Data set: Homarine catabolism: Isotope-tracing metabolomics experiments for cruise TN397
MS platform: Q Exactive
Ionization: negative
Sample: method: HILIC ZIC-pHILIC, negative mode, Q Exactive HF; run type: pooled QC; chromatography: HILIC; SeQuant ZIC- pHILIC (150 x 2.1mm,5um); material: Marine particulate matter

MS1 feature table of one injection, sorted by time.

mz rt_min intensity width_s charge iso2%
112.014 21.62 6.1e4 22 - -
159.067 21.62 4.8e4 8 - -
116.034 21.62 4.2e4 9 - -
61.016 21.63 4.0e5 10 - -
68.024 21.63 5.6e4 9 - -
171.067 21.63 4.5e4 23 - -
263.912 21.63 4.4e4 35 - -
147.067 21.63 3.7e4 11 - -
158.016 21.63 3.4e4 16 - -
143.107 21.65 1.7e5 35 - -
190.918 21.66 4.5e4 48 - -
188.954 21.66 4.3e4 47 - -
214.081 21.68 1.1e5 25 - -
122.035 21.68 5.7e4 9 - -
120.030 21.68 3.8e4 12 - -
117.091 21.73 3.8e4 22 - -
61.027 21.74 9.5e4 41 - -
82.960 21.74 4.3e4 32 - -
166.952 21.74 4.3e4 12 - -
61.009 21.76 9.7e4 9 - -
61.036 21.77 8.8e4 69 - -
61.005 21.79 8.3e4 8 - -
158.016 21.79 3.6e4 7 - -
112.039 21.82 3.7e4 44 - -
119.024 21.82 3.6e4 10 - -
111.055 21.84 1.3e5 14 - -
122.035 21.84 1.1e5 8 - -
214.081 21.84 9.0e4 48 - -
127.050 21.84 4.8e4 15 - -
149.046 21.84 4.7e4 8 - -
67.029 21.84 4.7e4 9 - -
66.008 21.85 8.5e4 7 - -
107.024 21.85 8.4e4 8 - -
138.066 21.87 4.4e4 10 - -
84.019 21.88 5.4e4 17 - -
272.924 21.90 4.2e4 40 - -
110.024 21.91 3.6e4 17 - -
172.007 21.96 4.4e4 30 - -
61.998 22.04 7.1e4 12 - -
65.997 22.04 4.4e4 7 - -
88.039 22.04 3.5e4 8 - -
145.051 22.06 1.2e5 10 - -
130.040 22.06 1.1e5 5 - -
122.035 22.06 1.1e5 14 - -
90.009 22.06 9.6e4 10 - -
131.035 22.06 8.9e4 9 - -
171.067 22.06 6.1e4 16 - -
175.062 22.06 5.8e4 37 - -
119.024 22.06 5.7e4 16 - -
162.067 22.06 5.3e4 18 - -
147.067 22.06 5.0e4 15 - -
159.067 22.06 4.9e4 9 - -
139.050 22.07 4.5e4 4 - -
61.009 22.09 1.2e5 36 - -
67.029 22.09 4.3e4 7 - -
264.911 22.09 3.4e4 12 - -
271.901 22.20 4.6e4 22 - -
149.046 22.21 3.7e4 14 - -
88.039 22.23 3.7e4 7 - -
134.981 22.24 1.6e5 200 - -
199.170 22.24 4.4e4 18 - -
66.008 22.24 3.8e4 8 - -
214.933 22.24 3.5e4 21 - -
159.067 22.24 3.5e4 6 - -
158.016 22.26 4.4e4 24 - -
61.027 22.29 7.3e4 20 - -
109.941 22.34 5.0e4 64 - -
99.008 22.34 3.9e4 5 - -
215.009 22.34 3.8e4 19 - -
159.067 22.35 4.1e4 8 - -
61.009 22.38 1.1e5 27 - -
157.011 22.38 5.8e4 90 - -
84.019 22.38 3.7e4 17 - -
61.004 22.52 7.5e4 7 - -
61.007 22.54 1.0e5 7 - -
151.039 22.54 3.6e4 19 - -
61.002 22.55 1.3e5 5 - -
88.039 22.55 3.8e4 47 - -
116.079 22.60 3.7e4 59 - -
61.001 22.70 1.9e5 7 - -
113.023 22.70 4.2e4 88 - -
272.924 22.70 4.1e4 45 - -
112.014 22.71 3.8e4 44 - -
122.035 22.73 1.6e5 5 - -
199.170 22.73 3.9e4 21 - -
61.027 22.74 7.5e4 8 - -
82.960 22.74 3.7e4 27 - -
262.902 22.74 3.5e4 11 - -
214.080 22.76 8.5e4 41 - -
76.987 22.79 4.0e4 10 - -
99.008 22.79 3.7e4 10 - -
107.024 22.80 8.7e4 13 - -
256.947 22.82 4.0e4 82 - -
61.009 22.85 1.1e5 18 - -
122.035 22.93 1.6e5 11 - -
157.011 22.96 4.7e4 31 - -
214.081 22.99 7.9e4 11 - -
271.901 22.99 4.1e4 58 - -
188.954 23.01 4.6e4 87 - -
173.083 23.05 5.3e4 14 - -
192.972 23.07 8.1e4 35 - -
143.070 23.07 4.1e4 76 - -
122.035 23.13 2.5e5 12 - -
101.035 23.13 8.3e4 33 - -
227.058 23.13 4.2e4 46 - -
165.041 23.13 3.5e4 17 - -
132.056 23.15 2.8e5 21 - -
138.066 23.15 8.8e4 9 - -
207.953 23.15 5.8e4 45 - -
166.952 23.16 4.1e4 26 - -
61.027 23.19 8.7e4 23 - -
250.922 23.19 4.5e4 10 - -
158.016 23.19 3.6e4 11 - -
159.030 23.19 3.5e4 9 - -
137.035 23.23 1.2e5 13 - -
92.966 23.23 3.6e4 31 - -
263.912 23.24 4.7e4 19 - -
206.952 23.29 2.0e5 311 - -
139.050 23.29 7.3e4 13 - -
191.975 23.30 8.6e4 34 - -
96.056 23.30 6.4e4 18 - -
228.070 23.30 5.7e4 33 - -
174.940 23.30 5.5e4 47 - -
99.008 23.30 3.7e4 6 - -
122.035 23.32 3.8e5 7 - -
114.019 23.32 1.5e5 18 - -
82.960 23.32 3.7e4 21 - -
124.039 23.33 3.8e4 5 - -
151.039 23.38 3.9e4 13 - -
61.003 23.41 1.1e5 8 - -
107.037 23.41 4.0e4 42 - -
84.019 23.46 1.6e5 13 - -
107.043 23.46 1.6e5 11 - -
214.081 23.46 8.0e4 6 - -
228.089 23.46 5.0e4 10 - -
95.060 23.46 4.6e4 20 - -
120.056 23.47 2.6e5 22 - -
87.019 23.47 1.2e5 51 - -
141.066 23.47 4.4e4 21 - -
116.927 23.49 2.4e5 65 - -
180.041 23.49 4.9e4 9 - -
146.054 23.49 4.6e4 8 - -
272.924 23.49 3.7e4 15 - -
138.066 23.50 1.2e5 12 - -
61.996 23.52 4.2e5 6 - -
61.001 23.52 3.3e5 6 - -
61.009 23.52 1.3e5 36 - -
157.011 23.52 5.5e4 26 - -
92.966 23.52 3.7e4 18 - -
184.062 23.54 5.1e4 7 - -
117.928 23.54 4.0e4 14 - -
61.027 23.55 7.9e4 6 - -
116.079 23.55 4.0e4 26 - -
68.024 23.57 4.9e4 20 - -
144.974 23.57 3.7e4 6 - -
226.910 23.58 4.4e4 16 - -
119.060 23.58 4.4e4 17 - -
192.077 23.58 3.4e4 10 - -
123.038 23.60 5.0e4 20 - -
228.089 23.60 4.7e4 8 - -
204.089 23.60 3.8e4 6 - -
140.034 23.60 3.6e4 11 - -
117.045 23.60 3.5e4 4 - -
123.019 23.63 1.9e5 19 - -
118.004 23.63 4.0e4 8 - -
125.071 23.64 4.1e4 23 - -
61.004 23.66 8.5e4 12 - -
96.976 23.66 6.4e4 33 - -
103.014 23.66 4.5e4 21 - -
61.009 23.67 1.6e5 11 - -
217.073 23.67 3.7e4 7 - -
121.040 23.69 3.9e5 23 - -
127.039 23.71 4.0e4 10 - -
147.056 23.71 3.7e4 13 - -
158.046 23.72 4.0e4 4 - -
190.918 23.75 4.2e4 11 - -
94.992 23.77 2.8e5 64 - -
61.002 23.77 1.4e5 5 - -
200.057 23.78 4.3e4 7 - -
139.050 23.80 2.2e5 22 - -
61.009 23.80 1.4e5 9 - -
95.060 23.80 4.9e4 26 - -
150.959 23.81 1.1e5 37 - -
214.080 23.81 1.0e5 28 - -
208.950 23.81 6.6e4 143 - -
119.060 23.83 6.1e4 16 - -
172.007 23.83 5.6e4 11 - -
84.021 23.83 4.2e4 11 - -
97.003 23.84 1.4e5 15 - -
206.068 23.84 4.8e4 22 - -
83.032 23.84 4.5e4 13 - -
96.959 23.86 3.8e5 5 - -
151.014 23.86 3.9e4 10 - -
191.093 23.88 5.8e4 10 - -
151.039 23.88 4.2e4 12 - -
143.070 23.88 3.7e4 9 - -
61.998 23.89 1.1e5 17 - -
226.911 23.89 4.1e4 19 - -
68.024 23.91 9.1e4 18 - -
172.062 23.91 6.6e4 28 - -
